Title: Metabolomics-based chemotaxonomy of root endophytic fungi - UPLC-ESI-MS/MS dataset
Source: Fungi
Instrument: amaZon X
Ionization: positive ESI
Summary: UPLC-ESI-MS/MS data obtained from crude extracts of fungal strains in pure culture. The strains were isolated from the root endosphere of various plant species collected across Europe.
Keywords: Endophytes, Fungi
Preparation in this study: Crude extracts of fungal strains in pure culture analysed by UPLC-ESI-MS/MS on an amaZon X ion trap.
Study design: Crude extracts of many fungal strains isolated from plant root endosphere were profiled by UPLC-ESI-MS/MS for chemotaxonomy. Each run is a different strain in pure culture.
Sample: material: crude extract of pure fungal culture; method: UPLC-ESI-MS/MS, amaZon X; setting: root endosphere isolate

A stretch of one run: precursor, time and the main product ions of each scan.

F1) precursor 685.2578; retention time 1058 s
	282.2975[4]
	355.0104[8]
	429.0479[48]
	430.0267[19]
	431.0374[13]
	648.5638[7]
	649.5625[4]
	666.6292[100]
	667.5955[56]
	668.5766[12]

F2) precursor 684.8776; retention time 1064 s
	282.2571[4]
	355.0727[4]
	429.0388[22]
	430.0442[6]
	648.6219[8]
	649.6137[5]
	666.6221[100]
	667.5768[44]
	668.5901[9]

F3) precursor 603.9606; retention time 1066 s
	265.2501[100]
	340.2406[50]
	341.3484[44]
	437.2028[47]
	450.7407[42]
	458.1787[51]
	465.0219[44]
	556.8549[44]
	562.8009[54]
	563.7760[42]
	573.9593[49]
	580.5989[43]
	582.5562[62]
	584.2693[45]
	585.3860[81]
	585.7801[42]
	586.6630[64]
	587.1660[60]

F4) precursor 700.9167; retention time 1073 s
	664.6130[11]
	665.5452[5]
	682.6177[100]
	683.5955[41]
	684.5481[10]

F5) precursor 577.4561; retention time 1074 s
	296.3365[32]
	407.7405[31]
	499.3040[32]
	519.3047[64]
	523.0552[43]
	531.6632[36]
	535.9863[45]
	537.2661[64]
	538.0126[34]
	539.9281[40]
	554.0009[42]
	554.8880[32]
	555.7695[45]
	556.0656[49]
	558.8901[75]
	559.3569[100]
	559.5647[42]
	560.2598[39]

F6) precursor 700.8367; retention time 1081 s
	646.5223[6]
	664.5761[16]
	665.5817[8]
	682.6098[100]
	683.6215[47]
	684.5425[9]

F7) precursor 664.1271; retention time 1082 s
	336.1523[5]
	495.1717[11]
	543.1971[6]
	549.2680[7]
	550.3524[5]
	551.2734[48]
	551.5887[5]
	552.2811[21]
	602.3555[5]
	606.3289[5]
	607.3043[100]
	608.3295[35]
	609.3561[5]
	616.2758[6]
	641.8473[5]
	647.3381[14]
	659.2573[6]
	662.2833[33]

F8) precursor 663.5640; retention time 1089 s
	495.2916[4]
	496.2917[6]
	543.2836[36]
	543.4178[5]
	544.3940[5]
	549.2263[4]
	550.2007[14]
	551.2236[47]
	551.4296[15]
	552.2761[21]
	563.8619[5]
	607.3033[100]
	608.2437[26]
	609.3580[5]
	617.8755[9]
	643.2661[4]
	647.3694[25]
	648.2830[9]

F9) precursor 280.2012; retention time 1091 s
	120.1193[5]
	148.0404[4]
	150.0432[8]
	153.0474[11]
	153.9933[7]
	180.0518[100]
	182.0946[13]
	215.0219[3]
	218.9659[3]
	242.2093[3]
	248.1024[8]
	257.9311[8]
	258.9788[3]
	260.8543[5]
	262.0535[7]
	263.2409[4]
	275.9381[10]
	277.7603[8]

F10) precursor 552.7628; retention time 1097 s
	359.8662[12]
	361.9115[100]
	362.8800[14]
	455.2161[11]
	472.4670[7]
	473.9786[11]
	474.5188[7]
	490.7108[9]
	491.3181[12]
	491.7405[14]
	492.2704[15]
	492.6753[11]
	493.4955[7]
	493.8043[9]
	495.1224[9]
	523.0076[7]
	523.2403[7]
	523.7008[18]

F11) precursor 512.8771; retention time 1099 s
	455.1729[78]
	471.6702[75]
	484.8266[68]
	485.1269[48]
	485.7537[67]
	490.5345[86]
	490.7762[100]
	491.0817[48]
	491.4849[84]
	492.3508[76]
	492.9111[65]
	493.6561[47]
	494.0372[51]
	494.4192[47]
	495.1792[51]
	503.8025[62]
	504.1234[56]
	504.9867[49]

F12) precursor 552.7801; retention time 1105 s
	359.9497[9]
	361.8892[100]
	362.8790[15]
	472.6660[10]
	473.2771[7]
	473.7513[8]
	474.0396[6]
	475.8531[9]
	490.5608[8]
	490.9927[10]
	491.3734[6]
	491.6664[13]
	492.2590[16]
	492.9967[13]
	494.2385[6]
	522.7463[8]
	523.4507[11]
	524.0060[8]

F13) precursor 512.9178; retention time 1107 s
	453.2017[46]
	455.2508[64]
	471.7133[59]
	484.1226[59]
	484.7042[62]
	485.2472[65]
	485.6915[60]
	486.0606[100]
	486.6739[66]
	487.1895[67]
	490.5113[47]
	491.2448[80]
	491.5902[97]
	492.1034[65]
	493.2022[57]
	494.3040[42]
	495.4750[59]
	505.3288[44]

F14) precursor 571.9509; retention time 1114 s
	496.6990[7]
	511.7615[14]
	512.6860[100]
	513.2460[10]
	513.6824[35]
	514.0309[6]
	526.6185[6]
	530.9788[6]
	531.8490[12]
	532.1476[7]
	532.3544[8]
	532.7667[11]
	533.1611[6]
	533.9943[5]
	534.5923[7]
	539.9235[6]
	552.7180[17]
	553.6854[8]

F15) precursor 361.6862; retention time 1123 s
	172.0124[22]
	199.9910[61]
	217.9494[10]
	261.9265[41]
	287.0457[33]
	287.9809[20]
	289.9160[100]
	290.9189[20]
	300.9976[14]
	314.9653[14]
	317.8174[21]
	321.7129[12]
	331.0964[10]
	334.9775[8]
	337.1646[23]
	342.1182[14]
	342.2977[11]
	343.9694[34]

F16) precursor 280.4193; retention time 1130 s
	120.0475[4]
	148.0145[9]
	153.0036[13]
	154.0413[4]
	166.0875[4]
	176.1384[4]
	180.0820[100]
	180.9095[8]
	181.0856[4]
	182.0853[16]
	191.1201[3]
	252.1043[3]
	257.9034[6]
	260.8900[6]
	263.0133[3]
	264.9905[3]
	275.9406[10]
	276.9667[5]

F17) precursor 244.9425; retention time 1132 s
	120.1037[16]
	133.9898[5]
	163.0842[4]
	171.0085[9]
	172.9726[100]
	174.0360[3]
	200.9108[17]
	201.9067[3]
	202.9467[5]
	215.0578[5]
	217.0524[21]
	219.9594[5]
	221.8395[7]
	223.0542[4]
	225.0175[12]
	226.9067[4]
	228.9276[5]
	242.7407[4]

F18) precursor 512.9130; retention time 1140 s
	455.2935[30]
	467.1249[34]
	472.5392[28]
	484.7088[31]
	485.1542[100]
	486.1172[43]
	486.5034[27]
	487.2762[26]
	487.8898[38]
	488.5141[45]
	492.2088[47]
	492.8808[49]
	493.9904[45]
	494.5853[31]
	494.8767[28]
	496.0870[35]
	505.7219[31]
	506.4267[41]

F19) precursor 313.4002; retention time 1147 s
	102.9636[36]
	109.1366[47]
	167.1204[71]
	171.0846[35]
	172.0841[51]
	177.0032[57]
	223.1793[65]
	227.8656[29]
	253.0845[62]
	254.9899[35]
	257.1711[58]
	258.2090[37]
	267.0438[78]
	267.9595[100]
	269.1279[73]
	296.8654[76]
	300.8978[50]
	307.9783[73]

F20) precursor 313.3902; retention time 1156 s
	121.0839[35]
	123.1420[100]
	137.0629[52]
	154.8390[31]
	159.0533[56]
	165.1578[49]
	184.1156[56]
	188.1468[74]
	188.9902[31]
	197.1803[49]
	229.1846[36]
	239.1496[36]
	239.8970[39]
	257.2313[67]
	267.2404[45]
	279.0849[45]
	295.9904[38]
	308.8635[38]

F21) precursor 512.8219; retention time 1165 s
	471.6899[75]
	474.9926[51]
	476.5041[57]
	476.8687[58]
	477.5605[81]
	485.4601[41]
	485.8569[49]
	490.8053[78]
	491.6634[51]
	492.9907[100]
	493.6770[69]
	494.5779[94]
	495.0397[94]
	500.0611[52]
	503.8896[68]
	504.2592[46]
	505.6176[75]
	506.5966[75]
